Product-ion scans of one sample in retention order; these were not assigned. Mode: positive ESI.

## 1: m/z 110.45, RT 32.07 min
m/z,Intensität [%]
57.9337,100
58.0642,7
59.0719,4
59.9296,38
62.9278,24
64.9257,5
77.0371,4
91.0537,4
98.9585,8

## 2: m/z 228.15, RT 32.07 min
m/z,Intensität [%]
55.0522,74
55.0543,70
77.0371,71
77.0396,61
79.0525,73
91.0510,63
93.0688,69
105.0664,97
105.0693,78
115.9608,59
119.0822,100
129.0665,53
129.0713,58
131.0840,54
143.0802,65
143.0836,55
145.0991,64
155.0837,64
157.0990,57
159.1149,55
169.0988,55
173.1297,50

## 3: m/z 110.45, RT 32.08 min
m/z,Intensität [%]
57.9337,100
58.0642,7
59.9296,34
62.9278,21
64.9257,5
98.9599,9

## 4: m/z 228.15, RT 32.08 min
m/z,Intensität [%]
55.0522,70
55.0543,56
77.0359,62
91.0523,86
91.0550,57
93.0701,65
105.0678,100
115.9623,64
119.0822,92
119.0853,79
121.1007,62
129.0681,58
131.0824,58
143.0836,67
145.0991,65
155.0820,59
157.0955,56
157.1008,63
159.1132,80
159.1167,81
169.0988,57
202.8657,57

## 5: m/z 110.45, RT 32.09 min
m/z,Intensität [%]
57.9338,100
58.0631,5
59.9286,29
62.9278,20
91.0524,5
98.9600,8

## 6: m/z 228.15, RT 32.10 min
m/z,Intensität [%]
55.0523,56
57.0683,52
77.0359,50
79.0513,44
91.0524,92
93.0689,56
105.0679,100
107.0821,52
115.9639,54
119.0839,77
129.0667,50
131.0825,59
141.0656,43
142.0746,56
143.0820,68
145.0975,67
155.0856,52
157.0992,78
159.1115,50
159.1151,50
169.1008,58
171.1149,52

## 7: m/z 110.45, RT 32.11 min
m/z,Intensität [%]
57.9338,100
58.0642,6
59.9297,35
62.9278,24
64.9258,4
98.9600,8

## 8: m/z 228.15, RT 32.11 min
m/z,Intensität [%]
55.0543,58
77.0372,75
79.0538,75
81.0674,75
91.0524,89
93.0689,70
105.0694,100
115.9609,77
115.9639,60
119.0808,69
119.0839,85
128.0606,54
131.0841,73
133.0977,57
143.0837,84
145.0958,70
145.1009,63
155.0838,54
157.0992,71
159.1151,87
169.1008,59
173.1299,57

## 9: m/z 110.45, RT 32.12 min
m/z,Intensität [%]
57.9337,100
58.0641,8
59.0719,4
59.9296,34
62.9278,24
64.9257,5
77.0371,5
98.9599,8

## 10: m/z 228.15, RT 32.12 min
m/z,Intensität [%]
55.0532,58
57.0682,53
57.0703,55
79.0537,47
91.0523,64
91.0550,62
93.0674,73
105.0678,93
105.0707,69
115.9608,49
119.0837,100
121.1007,50
131.0840,54
133.0992,46
143.0819,49
145.0991,54
155.0854,58
157.1007,49
159.1149,59
169.0988,46
171.1166,53
202.8656,47

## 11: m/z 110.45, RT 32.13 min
m/z,Intensität [%]
57.9337,100
58.0631,5
59.9296,31
62.9278,21
64.9257,4
77.0371,4
98.9599,8

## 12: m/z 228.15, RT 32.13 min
m/z,Intensität [%]
55.0532,80
57.0693,96
77.0371,60
79.0537,67
91.0523,100
93.0674,70
105.0707,94
115.9608,83
119.0807,78
119.0837,83
129.0681,88
131.0807,58
131.0840,78
133.0976,60
133.1008,72
143.0852,77
145.0974,65
145.1007,58
155.0837,74
157.0972,72
159.1149,76
173.1316,59

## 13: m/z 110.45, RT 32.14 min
m/z,Intensität [%]
57.9337,100
58.0631,5
59.9296,32
62.9277,22
64.9257,4
98.9599,7

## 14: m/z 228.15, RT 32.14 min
m/z,Intensität [%]
55.0532,86
57.0682,66
74.9359,47
77.0371,69
79.0524,49
91.0523,72
93.0674,52
105.0664,100
107.0819,50
115.9653,55
119.0837,85
131.0839,70
133.0976,64
133.1008,59
143.0818,65
145.0973,51
155.0836,52
157.0972,49
157.1007,53
159.1149,77
169.0987,58
171.1147,48

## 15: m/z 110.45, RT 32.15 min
m/z,Intensität [%]
57.9337,100
58.0641,6
59.9296,31
62.9277,19
64.9257,5
98.9599,7

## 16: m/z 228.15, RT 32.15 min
m/z,Intensität [%]
55.0532,73
57.0682,68
77.0383,56
91.0536,71
93.0674,84
105.0678,91
115.9623,79
119.0822,100
119.0852,83
129.0681,87
131.0855,64
133.1008,62
141.0671,59
142.0727,56
143.0818,79
145.0990,86
155.0854,67
157.0989,89
157.1024,76
165.0648,60
169.0951,60
169.1006,66

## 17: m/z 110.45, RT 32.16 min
m/z,Intensität [%]
57.9337,100
58.0641,6
59.9295,33
62.9277,22
77.0370,4
91.0522,4
98.9598,8

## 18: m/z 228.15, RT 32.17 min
m/z,Intensität [%]
55.0532,57
57.0671,65
57.0692,87
79.0524,48
91.0536,65
93.0687,52
105.0692,100
115.9622,55
119.0821,88
129.0664,59
131.0838,57
133.1007,60
142.0743,75
143.0834,70
145.0972,63
155.0818,55
157.0971,65
159.1130,51
159.1165,60
165.0647,48
169.1005,59
171.1128,59

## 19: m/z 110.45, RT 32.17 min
m/z,Intensität [%]
57.9337,100
58.0641,5
59.9295,31
62.9277,19
64.9257,4
77.0370,4
98.9598,6

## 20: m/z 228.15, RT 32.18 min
m/z,Intensität [%]
55.0542,54
57.0692,72
77.0383,60
79.0524,53
91.0522,69
93.0673,58
93.0700,57
105.0677,100
115.9637,56
117.0685,70
119.0836,98
129.0680,61
131.0854,58
133.0991,51
143.0834,86
145.1006,53
155.0835,70
157.0971,61
157.1006,71
159.1165,57
169.0986,57
171.1146,66

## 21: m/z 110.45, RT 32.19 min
m/z,Intensität [%]
57.9337,100
58.0641,6
59.9295,38
62.9277,23
64.9256,5
77.0370,5
91.0535,5
98.9598,9

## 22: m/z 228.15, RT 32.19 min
m/z,Intensität [%]
55.0532,65
57.0682,58
57.0703,51
77.0370,56
79.0536,60
81.0672,45
91.0522,63
91.0549,61
93.0659,49
93.0687,55
93.0714,44
105.0663,97
115.9622,55
119.0836,100
128.0603,44
129.0712,45
131.0822,51
133.0975,51
141.0653,44
145.0972,45
155.0818,51
157.1006,63

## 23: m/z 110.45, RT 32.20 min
m/z,Intensität [%]
57.9337,100
58.0641,7
59.0719,4
59.9295,30
62.9277,24
64.9268,5
77.0382,5
91.0522,4
98.9598,10

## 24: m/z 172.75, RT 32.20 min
m/z,Intensität [%]
55.0532,19
55.0553,17
57.0682,19
57.9337,22
62.9277,100
64.9256,40
77.0358,21
79.0524,21
91.0535,47
98.9584,25
105.0677,42
107.0470,18
115.0524,33
117.0669,18
119.0821,23
126.9649,33
128.0619,21
129.0648,19
129.0680,21
131.0854,18
135.0432,17
141.0670,16

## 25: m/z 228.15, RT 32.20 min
m/z,Intensität [%]
55.0521,60
55.0542,81
57.0692,59
74.9358,51
77.0370,63
79.0511,70
91.0535,81
93.0700,51
105.0692,100
105.0720,61
115.9637,62
119.0821,90
119.0851,71
128.0603,51
129.0680,66
131.0838,72
143.0851,59
145.0972,66
145.1006,67
155.0835,51
157.0988,65
179.0836,51

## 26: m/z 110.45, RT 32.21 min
m/z,Intensität [%]
57.9336,100
58.0641,7
59.9295,36
62.9277,20
64.9256,4
77.0370,5
98.9612,7

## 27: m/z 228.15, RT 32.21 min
m/z,Intensität [%]
55.0521,52
57.0692,62
77.0357,72
77.0382,48
79.0536,59
81.0684,50
91.0522,87
91.0548,71
93.0686,63
95.0839,57
105.0677,100
115.9621,59
119.0836,83
131.0806,52
133.0990,49
142.0742,59
143.0817,61
143.0850,58
145.0988,77
155.0817,54
157.0988,64
169.0985,52

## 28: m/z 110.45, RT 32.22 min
m/z,Intensität [%]
57.9336,100
58.0641,6
59.9295,34
62.9277,25
64.9256,5
77.0382,5
98.9584,6

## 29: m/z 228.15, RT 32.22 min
m/z,Intensität [%]
55.0521,69
57.0692,61
77.0370,69
91.0535,81
105.0662,100
105.0691,91
115.9621,61
119.0820,98
119.0851,100
128.0587,58
129.0679,64
129.0711,60
131.0822,87
133.0974,60
142.0742,60
143.0833,64
145.1005,85
155.0817,75
157.0988,66
165.0664,59
169.0985,64
171.1145,59

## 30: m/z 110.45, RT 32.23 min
m/z,Intensität [%]
57.9336,100
58.0641,6
59.9295,34
62.9277,23
64.9256,4
77.0382,5
98.9612,7

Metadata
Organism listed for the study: Water
Study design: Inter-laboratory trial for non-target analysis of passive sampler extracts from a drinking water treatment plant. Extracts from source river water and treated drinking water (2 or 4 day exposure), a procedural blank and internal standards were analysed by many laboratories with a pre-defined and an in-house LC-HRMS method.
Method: in-house method, reversed-phase LC-HRMS
Material: river water passive sampler extract
